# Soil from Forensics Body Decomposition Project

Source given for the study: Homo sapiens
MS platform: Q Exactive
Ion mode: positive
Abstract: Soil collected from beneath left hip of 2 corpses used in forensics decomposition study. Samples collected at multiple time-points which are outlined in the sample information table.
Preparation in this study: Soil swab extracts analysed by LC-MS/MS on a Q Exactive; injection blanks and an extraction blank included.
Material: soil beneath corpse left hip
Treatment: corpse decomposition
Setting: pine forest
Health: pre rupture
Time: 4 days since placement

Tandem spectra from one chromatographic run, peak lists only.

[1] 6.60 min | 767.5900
(130.161 16),
(197.012 30),
(198.994 16),
(213.007 79),
(214.989 97),
(229.001 218),
(233.000 51),
(247.012 75),
(248.993 17),
(767.582 999)

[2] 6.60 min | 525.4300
(89.060 272),
(133.086 166),
(171.014 107),
(250.253 140),
(271.129 131),
(439.325 86),
(507.415 911),
(508.418 445),
(509.411 196),
(525.427 999)

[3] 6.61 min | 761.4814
(100.113 5),
(101.072 6),
(147.043 28),
(225.045 5),
(255.002 6),
(318.182 22),
(745.551 5),
(761.482 999)

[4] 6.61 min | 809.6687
(214.988 8),
(229.005 29),
(247.014 6),
(254.966 9),
(268.980 6),
(272.978 6),
(383.151 15),
(769.685 10),
(770.694 6),
(809.666 999)

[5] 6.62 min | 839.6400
(100.114 11),
(149.990 9),
(182.019 9),
(293.228 14),
(413.203 10),
(567.648 10),
(761.300 12),
(839.637 999)

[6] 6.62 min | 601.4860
(197.011 181),
(198.991 114),
(213.006 302),
(214.986 380),
(229.001 999),
(230.001 180),
(232.996 241),
(247.012 307),
(281.105 101),
(601.486 671)

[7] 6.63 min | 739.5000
(213.006 172),
(214.986 274),
(229.001 749),
(232.996 139),
(247.012 215),
(267.089 152),
(281.105 181),
(307.211 191),
(433.298 999),
(434.299 383)

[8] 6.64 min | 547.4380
(76.879 28),
(200.240 221),
(201.243 65),
(209.048 999),
(210.051 204),
(271.331 30),
(293.142 196),
(294.149 46),
(461.338 140),
(547.444 304)

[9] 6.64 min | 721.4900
(75.027 122),
(77.042 172),
(83.087 96),
(91.058 738),
(93.037 204),
(105.073 316),
(133.104 238),
(147.120 999),
(217.198 228),
(231.214 125)

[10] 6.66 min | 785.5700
(81.071 18),
(121.988 16),
(164.824 16),
(213.009 28),
(229.005 139),
(247.016 20),
(449.302 22),
(509.965 16),
(733.495 20),
(785.575 999)

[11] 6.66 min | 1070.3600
(91.058 999),
(161.136 190),
(167.055 314),
(225.043 190),
(285.015 291),
(299.066 464),
(355.070 456),
(356.077 190),
(359.028 371),
(360.028 205)

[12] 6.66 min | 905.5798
(131.828 10),
(133.088 8),
(144.151 7),
(229.004 10),
(255.101 8),
(905.579 999)

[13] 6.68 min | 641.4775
(171.014 40),
(197.014 13),
(213.006 24),
(214.989 26),
(229.001 78),
(233.000 13),
(247.012 20),
(601.485 66),
(602.490 22),
(641.478 999)

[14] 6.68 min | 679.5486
(267.124 6),
(383.144 5),
(385.237 43),
(439.212 14),
(495.264 23),
(551.340 15),
(607.402 15),
(679.548 999)

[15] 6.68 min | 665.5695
(153.003 103),
(155.019 219),
(171.014 999),
(172.013 57),
(391.305 238),
(392.308 40),
(407.298 44),
(643.587 211),
(644.588 65),
(665.570 532)

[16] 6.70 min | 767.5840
(197.013 10),
(213.009 16),
(214.989 32),
(223.813 8),
(229.001 84),
(233.000 14),
(247.015 31),
(528.583 10),
(749.562 9),
(767.581 999)

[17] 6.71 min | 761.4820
(101.072 6),
(227.024 5),
(761.482 999)

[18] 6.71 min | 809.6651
(229.004 15),
(268.984 5),
(747.531 6),
(769.676 12),
(809.666 999)

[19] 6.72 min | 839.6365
(136.021 6),
(167.932 6),
(510.359 7),
(604.098 7),
(821.648 14),
(822.645 14),
(839.638 999)

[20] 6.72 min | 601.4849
(197.011 177),
(198.991 125),
(213.006 299),
(214.986 437),
(229.001 999),
(230.001 172),
(230.980 91),
(232.996 218),
(247.012 299),
(601.485 568)

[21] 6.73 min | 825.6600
(83.888 13),
(200.239 16),
(224.999 12),
(749.074 14),
(797.529 17),
(825.656 999)

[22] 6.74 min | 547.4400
(91.058 37),
(130.160 44),
(200.237 259),
(201.242 61),
(209.048 999),
(210.051 199),
(242.204 36),
(293.142 234),
(373.231 37),
(547.440 261)

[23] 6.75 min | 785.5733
(124.088 11),
(227.028 15),
(228.983 13),
(229.005 58),
(249.014 11),
(392.139 12),
(418.001 12),
(459.316 15),
(517.687 11),
(785.575 999)

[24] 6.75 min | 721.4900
(75.027 99),
(77.042 151),
(91.058 659),
(93.037 109),
(105.073 228),
(133.104 221),
(147.120 999),
(165.132 78),
(217.198 345),
(231.214 163)

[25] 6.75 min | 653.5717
(95.087 26),
(153.003 107),
(155.019 160),
(167.019 120),
(169.037 175),
(171.014 650),
(185.030 610),
(186.033 64),
(407.301 146),
(653.573 999)

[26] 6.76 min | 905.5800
(102.941 6),
(134.085 7),
(200.239 8),
(315.869 8),
(448.756 8),
(525.899 9),
(684.434 10),
(766.784 8),
(905.580 999)

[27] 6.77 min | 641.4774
(171.014 34),
(213.009 14),
(214.989 19),
(229.001 44),
(233.000 10),
(247.016 17),
(433.306 17),
(601.484 64),
(602.485 24),
(641.478 999)

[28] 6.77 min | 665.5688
(153.003 119),
(155.019 209),
(171.014 999),
(172.013 45),
(391.305 191),
(392.308 29),
(407.301 32),
(643.587 177),
(644.589 47),
(665.570 525)

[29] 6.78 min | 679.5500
(439.211 9),
(495.267 17),
(551.334 6),
(607.397 9),
(663.465 11),
(679.548 999)

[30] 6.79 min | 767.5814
(130.161 15),
(197.013 12),
(212.218 10),
(213.009 39),
(214.988 44),
(229.005 92),
(232.999 16),
(348.206 10),
(625.430 12),
(767.581 999)
